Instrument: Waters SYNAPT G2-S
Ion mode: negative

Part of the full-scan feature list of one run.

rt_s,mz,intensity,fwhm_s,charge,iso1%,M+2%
355,309.201,1.2e2,18,-,-,-
358,379.083,2.8e2,133,-,-,-
358,384.148,2.5e2,20,-,-,-
358,515.300,2.5e2,58,-,-,-
358,479.348,2.5e2,122,-,-,-
358,361.153,2.4e2,108,-,-,-
358,261.036,2.3e2,108,-,-,-
358,281.174,2.0e2,162,-,-,-
358,379.164,1.7e2,73,-,-,-
358,292.982,1.7e2,61,-,-,-
358,424.162,1.7e2,23,-,-,-
358,101.952,1.5e2,40,-,-,-
358,213.117,1.4e2,23,-,-,-
361,1017.561,2.1e2,128,-,-,-
361,199.030,1.8e2,81,-,-,-
361,297.015,1.8e2,32,-,-,-
361,229.954,1.7e2,64,-,-,-
361,251.131,1.4e2,82,-,-,-
364,160.900,2.3e2,229,-,-,-
364,225.151,1.6e2,35,-,-,-
364,267.123,1.6e2,55,-,-,-
364,385.150,1.3e2,26,-,-,-
367,231.934,2.5e2,26,-,-,-
367,295.172,2.4e2,207,-,-,-
367,249.032,2.2e2,29,-,-,-
367,209.087,1.9e2,73,-,-,-
367,167.114,1.7e2,96,-,-,-
367,380.148,1.5e2,29,-,-,-
367,225.115,1.2e2,29,-,-,-
370,237.079,2.4e2,47,-,-,-
370,239.068,2.3e2,32,-,-,-
370,377.071,2.2e2,26,-,-,-
370,215.131,2.0e2,61,-,-,-
370,387.272,1.9e2,107,-,-,-
370,237.114,1.8e2,32,-,-,-
370,185.017,1.6e2,52,-,-,-
373,741.445,2.7e2,21,-,-,-
373,440.168,2.3e2,64,-,-,-
373,287.182,2.0e2,47,-,-,-
373,354.208,1.8e2,49,-,-,-
